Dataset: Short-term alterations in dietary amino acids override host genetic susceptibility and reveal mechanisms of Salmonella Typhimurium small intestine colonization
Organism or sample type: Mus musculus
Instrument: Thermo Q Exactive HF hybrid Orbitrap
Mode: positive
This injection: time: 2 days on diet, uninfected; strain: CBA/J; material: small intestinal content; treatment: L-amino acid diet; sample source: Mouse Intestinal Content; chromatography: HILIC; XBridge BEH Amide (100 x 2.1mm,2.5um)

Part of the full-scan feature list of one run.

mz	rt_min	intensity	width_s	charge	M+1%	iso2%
92.0372	0.04	6.0e5	2	-	-	-
107.9668	0.05	4.0e5	1	-	-	-
107.9668	0.07	4.3e5	1	-	-	-
118.0861	0.09	3.3e5	2	-	-	-
92.0372	0.10	6.3e5	3	-	-	-
118.0861	0.11	3.3e5	2	-	-	-
92.0372	0.12	6.4e5	2	-	-	-
107.9668	0.12	4.2e5	3	-	-	-
74.0964	0.14	3.4e6	2	-	-	-
107.9668	0.18	4.1e5	3	-	-	-
118.0862	0.18	3.3e5	3	-	-	-
102.1278	0.21	6.2e5	9	-	-	-
107.9668	0.25	4.2e5	4	-	-	-
118.0861	0.28	3.5e5	9	-	-	-
102.1279	0.28	6.0e5	2	-	-	-
102.1279	0.32	5.8e5	2	-	-	-
107.9668	0.34	4.3e5	4	-	-	-
118.0861	0.35	3.2e5	2	-	-	-
92.0373	0.35	6.0e5	1	-	-	-
92.0372	0.36	6.6e5	3	-	-	-
107.9668	0.40	4.2e5	3	-	-	-
92.0372	0.40	6.6e5	2	-	-	-
107.9668	0.46	4.1e5	2	-	-	-
107.9668	0.47	4.2e5	1	-	-	-
92.0372	0.48	6.4e5	7	-	-	-
74.0964	0.49	3.5e6	2	-	-	-
107.9668	0.51	4.3e5	3	-	-	-
107.9668	0.54	4.3e5	2	-	-	-
92.0372	0.56	7.2e5	1	-	-	-
107.9668	0.57	4.4e5	5	-	-	-
92.0372	0.63	6.8e5	5	-	-	-
118.0861	0.64	3.4e5	5	-	-	-
102.1278	0.65	6.0e5	2	-	-	-
116.0705	0.67	3.5e5	14	-	-	-
74.0964	0.69	3.3e6	1	-	-	-
107.9668	0.69	4.3e5	3	-	-	-
118.0861	0.70	3.3e5	3	-	-	-
107.9668	0.71	4.2e5	3	-	-	-
118.0862	0.72	3.4e5	3	-	-	-
74.0964	0.73	3.4e6	1	-	-	-
107.9668	0.77	4.2e5	2	-	-	-
74.0964	0.81	3.4e6	1	-	-	-
118.0862	0.81	3.2e5	2	-	-	-
92.0372	0.81	6.6e5	2	-	-	-
107.9668	0.81	4.2e5	2	-	-	-
107.9668	0.83	4.3e5	1	-	-	-
118.0862	0.84	3.5e5	3	-	-	-
107.9668	0.85	4.2e5	2	-	-	-
102.1278	0.86	6.1e5	2	-	-	-
102.1278	0.90	6.0e5	1	-	-	-
74.0964	0.90	3.3e6	2	-	-	-
107.9668	0.91	4.4e5	4	-	-	-
116.0705	0.91	3.5e5	12	-	-	-
102.1278	0.95	6.0e5	2	-	-	-
74.0964	0.95	3.4e6	1	-	-	-
118.0861	0.95	3.4e5	7	-	-	-
74.0964	0.96	3.4e6	2	-	-	-
92.0372	0.97	6.0e5	2	-	-	-
107.9668	0.97	4.2e5	1	-	-	-
92.0372	0.98	6.6e5	3	-	-	-
107.9668	1.00	4.4e5	2	-	-	-
116.0705	1.00	3.4e5	2	-	-	-
118.0861	1.00	3.3e5	2	-	-	-
74.0964	1.01	3.4e6	3	-	-	-
74.0964	1.02	3.4e6	2	-	-	-
102.1279	1.02	5.9e5	2	-	-	-
74.0964	1.03	3.4e6	3	-	-	-
74.0964	1.04	3.4e6	2	-	-	-
118.0861	1.06	3.5e5	4	-	-	-
102.1278	1.06	6.1e5	3	-	-	-
107.9668	1.07	4.4e5	3	-	-	-
118.0861	1.10	3.4e5	2	-	-	-
107.9668	1.13	4.3e5	2	-	-	-
74.0964	1.14	3.3e6	2	-	-	-
92.0373	1.14	5.9e5	1	-	-	-
107.9668	1.16	4.2e5	3	-	-	-
425.2142	1.22	7.1e5	3	1	20	-
448.2902	1.23	1.4e6	3	1	22	-
406.2432	1.23	1.2e6	6	1	20	-
480.2801	1.23	1.1e6	4	1	20	-
102.1278	1.23	6.5e5	25	-	-	-
447.2698	1.23	3.3e5	4	-	-	-
464.2851	1.23	6.6e5	7	1	24	-
654.3315	1.23	4.0e5	4	1	40	-
538.3219	1.23	3.8e5	6	-	-	-
457.2041	1.23	3.6e5	4	1	24	-
389.1114	1.23	3.0e5	3	-	-	-
390.2482	1.23	6.7e5	6	1	21	-
463.1301	1.23	4.5e5	4	1	31	-
480.1569	1.23	3.8e5	4	1	38	-
279.1589	1.24	5.0e5	4	-	-	-
267.1718	1.25	4.0e5	4	-	-	-
149.0233	1.25	3.1e5	4	-	-	-
526.2855	1.25	8.8e5	5	1	26	-
476.2851	1.25	5.5e5	7	-	-	-
437.2573	1.25	5.3e5	6	-	-	-
494.2592	1.25	3.4e5	9	-	-	-
255.1953	1.25	3.2e5	5	-	-	-
529.2079	1.26	1.2e6	5	1	38	-
550.3218	1.26	4.8e5	7	-	-	-
